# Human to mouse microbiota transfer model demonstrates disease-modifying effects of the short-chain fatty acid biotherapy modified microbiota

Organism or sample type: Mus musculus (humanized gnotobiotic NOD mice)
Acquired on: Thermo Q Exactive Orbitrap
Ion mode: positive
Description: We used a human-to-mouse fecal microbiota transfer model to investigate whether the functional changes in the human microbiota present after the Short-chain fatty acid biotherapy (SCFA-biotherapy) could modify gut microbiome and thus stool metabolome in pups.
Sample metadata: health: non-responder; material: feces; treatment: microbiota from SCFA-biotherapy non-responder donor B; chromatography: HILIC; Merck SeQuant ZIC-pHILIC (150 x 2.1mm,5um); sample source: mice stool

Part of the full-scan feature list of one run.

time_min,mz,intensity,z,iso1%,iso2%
12.92,234.1085,1.1e6,-,-,-
12.92,127.0687,1.1e6,-,-,-
12.94,286.0907,4.0e6,-,-,-
12.94,410.1657,2.8e6,-,-,-
12.94,356.1571,2.8e6,1,29,-
12.94,493.1735,1.5e6,-,-,-
12.94,278.0926,1.4e6,-,-,-
12.95,161.1309,5.3e6,-,-,-
12.95,243.1457,1.1e6,-,-,-
12.97,129.1024,2.2e6,-,-,-
12.97,350.0961,1.9e6,-,-,-
12.97,332.1934,1.2e6,-,-,-
12.97,205.0914,1.0e6,-,-,-
12.97,146.1361,1.0e6,-,-,-
12.98,227.0644,3.2e6,-,-,-
12.98,352.1610,2.6e6,-,-,-
12.98,256.1181,1.8e6,-,-,-
12.98,204.0983,1.7e6,-,-,-
12.98,288.1444,1.2e6,-,-,-
12.98,291.1395,1.2e6,-,-,-
12.98,422.2501,1.1e6,-,-,-
13.00,160.1447,5.3e6,-,-,-
13.00,237.0974,3.1e6,-,-,-
13.00,275.1364,3.0e6,-,-,-
13.00,341.1345,1.7e6,-,-,-
13.00,147.0767,1.3e6,-,-,-
13.00,382.1703,1.1e6,-,-,-
13.00,182.0749,1.1e6,-,-,-
13.00,273.1077,1.0e6,-,-,-
13.01,323.0643,3.5e6,-,-,-
13.01,202.1079,3.5e6,-,-,-
13.01,123.0443,2.7e6,-,-,-
13.01,160.0815,2.2e6,-,-,-
13.01,302.1225,1.5e6,-,-,-
13.01,119.0493,1.2e6,-,-,-
13.01,424.1813,1.2e6,-,-,-
13.01,329.1172,1.1e6,-,-,-
13.01,204.0639,1.1e6,-,-,-
13.03,218.1393,4.9e6,-,-,-
13.03,298.1016,2.4e6,-,-,-
13.03,203.1032,2.0e6,-,-,-
13.03,88.0758,1.6e6,-,-,-
13.03,309.1391,1.2e6,-,-,-
13.03,329.0845,1.1e6,-,-,-
13.04,364.1990,4.6e6,-,-,-
13.04,192.1090,3.9e6,-,-,-
13.04,208.1814,2.0e6,-,-,-
13.04,147.0443,1.9e6,-,-,-
13.04,396.1870,1.9e6,-,-,-
13.04,348.1454,1.8e6,-,-,-
13.04,221.1219,1.8e6,-,-,-
13.04,345.0464,1.6e6,-,-,-
13.04,146.1299,1.4e6,-,-,-
13.04,350.1451,1.4e6,-,-,-
13.04,226.0456,1.3e6,-,-,-
13.04,366.1393,1.0e6,-,-,-
13.06,146.0815,5.0e6,-,-,-
13.06,234.0779,3.4e6,-,-,-
13.06,261.1085,2.6e6,-,-,-
13.06,161.0923,2.5e6,-,-,-
13.06,314.1834,1.0e6,-,-,-
13.07,300.1306,3.5e6,-,-,-
13.07,305.0847,3.3e6,-,-,-
13.07,231.1456,2.0e6,-,-,-
13.07,329.1707,1.7e6,-,-,-
13.07,302.0870,1.6e6,-,-,-
13.09,277.1228,4.8e6,-,-,-
13.09,287.1238,3.0e6,-,-,-
13.09,225.0373,1.7e6,-,-,-
13.09,289.1521,1.2e6,-,-,-
13.10,188.1035,1.7e6,-,-,-
13.10,182.0944,1.2e6,-,-,-
13.12,418.1958,1.8e6,-,-,-
13.13,202.0957,2.1e6,-,-,-
13.13,415.1706,1.6e6,-,-,-
13.15,220.0822,4.0e6,-,-,-
13.15,475.3262,3.2e6,-,-,-
13.15,198.0764,2.1e6,-,-,-
13.15,231.0979,1.6e6,-,-,-
13.15,471.1917,1.5e6,-,-,-
13.16,349.1109,2.2e6,-,-,-
13.16,390.1071,2.1e6,-,-,-
13.16,283.1658,1.9e6,-,-,-
13.16,400.1723,1.5e6,-,-,-
13.16,260.1491,1.2e6,-,-,-
13.16,325.1385,1.1e6,-,-,-
13.16,254.1239,1.0e6,-,-,-
13.18,244.1185,2.0e6,-,-,-
13.18,336.0921,1.7e6,-,-,-
13.18,345.1784,1.2e6,-,-,-
13.19,172.0674,1.7e6,-,-,-
13.21,274.0921,4.4e6,-,-,-
13.21,188.0358,1.9e6,-,-,-
13.21,320.1037,1.2e6,-,-,-
13.21,259.1405,1.2e6,-,-,-
13.21,405.1621,1.1e6,-,-,-
13.22,247.1293,4.9e6,1,15,-
13.22,357.1795,3.6e6,1,18,-
13.22,314.1454,2.0e6,-,-,-
13.22,336.1290,1.3e6,-,-,-
